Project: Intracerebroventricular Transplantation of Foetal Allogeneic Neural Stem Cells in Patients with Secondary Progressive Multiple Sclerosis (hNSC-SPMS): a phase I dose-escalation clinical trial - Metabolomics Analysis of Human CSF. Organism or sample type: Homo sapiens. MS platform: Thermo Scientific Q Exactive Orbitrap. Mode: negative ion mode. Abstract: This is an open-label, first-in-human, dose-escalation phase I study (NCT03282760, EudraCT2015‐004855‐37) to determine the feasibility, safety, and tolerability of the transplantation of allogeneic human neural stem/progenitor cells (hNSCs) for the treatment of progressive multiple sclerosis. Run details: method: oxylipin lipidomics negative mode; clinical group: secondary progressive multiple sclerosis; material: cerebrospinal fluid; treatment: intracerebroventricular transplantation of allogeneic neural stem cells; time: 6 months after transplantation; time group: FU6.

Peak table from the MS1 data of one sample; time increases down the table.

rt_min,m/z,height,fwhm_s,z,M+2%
5.81,164.8206,1.2e5,3,-,-
5.81,403.3061,6.3e4,2,-,-
5.81,644.1054,5.6e4,5,-,-
5.81,613.5422,5.3e4,2,-,-
5.81,755.1333,4.7e4,2,-,-
5.81,223.3787,3.9e4,3,-,-
5.81,120.0442,3.3e4,2,-,-
5.81,171.0766,2.4e4,9,-,-
5.81,595.4946,1.8e5,3,1,-
5.81,447.0643,1.4e5,3,1,-
5.81,281.2488,5.6e4,2,-,-
5.81,151.0696,2.2e4,3,-,-
5.82,222.6819,5.4e4,4,-,-
5.82,238.6752,5.1e4,3,-,-
5.82,565.1089,2.8e4,4,-,-
5.82,667.1417,2.0e5,2,1,-
5.82,685.1522,2.0e5,2,1,47
5.82,723.1251,8.6e4,2,1,37
5.82,721.1269,8.5e4,2,-,-
5.82,722.1278,7.1e4,1,-,-
5.83,797.1272,2.3e5,2,1,71
5.83,793.1696,1.9e5,2,1,98
5.83,761.1505,1.7e5,2,1,53
5.83,655.0674,1.2e5,3,1,46
5.83,283.0859,7.7e4,4,-,-
5.83,565.0165,5.7e4,5,1,-
5.83,206.9964,4.1e4,6,-,-
5.83,732.1228,3.7e4,1,-,-
5.83,463.0593,3.0e4,3,-,-
5.83,625.1489,2.3e5,2,1,40
5.83,579.0702,2.1e5,3,1,29
5.83,715.1261,1.7e5,2,1,-
5.83,581.1049,7.5e4,2,-,-
5.85,159.0403,2.8e4,6,-,-
5.85,140.0535,2.2e4,3,-,-
5.85,657.1588,2.4e5,12,-,-
5.85,699.0949,3.0e4,1,-,-
5.86,734.0652,1.1e5,3,1,-
5.86,654.0869,1.9e5,5,-,-
5.86,655.0872,1.3e5,5,-,-
5.86,713.0554,5.2e4,3,1,-
5.86,148.0268,2.5e4,2,-,-
5.86,141.0294,2.2e4,2,-,-
5.87,129.0319,3.5e4,4,-,-
5.87,659.1577,3.4e4,19,-,-
5.87,728.1099,2.6e4,2,-,-
5.87,243.0884,2.1e4,4,-,-
5.87,779.1163,2.2e5,3,1,85
5.87,193.1088,2.3e4,2,-,-
5.88,175.0971,2.6e4,2,-,-
5.89,283.2643,1.2e5,2,-,-
5.89,171.0554,2.5e4,4,-,-
5.89,773.2066,7.3e4,3,1,-
5.90,653.0864,3.1e5,5,-,-
5.90,719.1495,2.1e5,4,1,79
5.90,749.1351,1.4e5,5,1,-
5.90,752.1947,9.8e4,2,1,62
5.90,563.1292,8.1e4,2,-,-
5.90,766.2092,5.3e4,2,1,-
5.90,768.1897,2.9e4,2,-,-
5.90,567.0885,2.8e5,3,1,35
5.90,658.1592,8.4e4,21,-,-
5.90,656.0886,5.2e4,4,1,-
5.90,212.0824,3.2e4,2,-,-
5.90,769.1875,3.0e4,2,-,-
5.90,157.0272,2.7e4,3,-,-
5.90,120.0272,2.2e4,3,-,-
5.90,466.1116,2.0e4,4,-,-
5.91,667.1419,9.7e4,3,-,-
5.91,240.0638,7.7e4,12,-,-
5.91,594.6321,5.9e4,1,1,-
5.91,727.1096,3.4e4,6,-,-
5.91,713.1470,3.3e4,1,-,-
5.91,579.1614,2.6e4,2,-,-
5.91,196.0721,2.4e4,21,-,-
5.91,669.1440,4.1e4,3,-,-
5.92,122.0109,2.2e4,4,-,-
5.93,449.3126,3.4e4,6,-,-
5.96,767.5325,3.4e4,2,-,-
5.96,491.3594,5.5e4,6,1,-
5.98,200.0460,2.5e4,4,-,-
5.98,781.5477,4.2e4,3,-,-
5.99,795.5637,4.5e4,3,-,-
5.99,473.3999,2.9e4,2,-,-
6.00,769.5479,3.6e4,2,-,-
6.02,184.0872,2.2e4,2,-,-
6.02,114.0741,2.5e4,3,-,-
6.02,229.0728,2.2e4,6,-,-
6.02,174.0411,2.1e4,6,-,-
6.03,126.0185,2.6e4,25,-,-
6.03,499.0899,2.4e4,2,-,-
6.04,497.0928,3.7e4,34,-,-
6.04,249.9781,2.1e4,9,-,-
6.05,154.0275,2.6e4,10,-,-
6.05,224.1035,2.5e4,7,-,-
6.05,155.0896,2.1e4,5,-,-
6.06,159.0191,2.5e4,9,-,-
6.06,223.3759,2.8e4,3,-,-
6.06,165.2614,2.8e4,3,-,-
6.06,159.0402,2.6e4,6,-,-
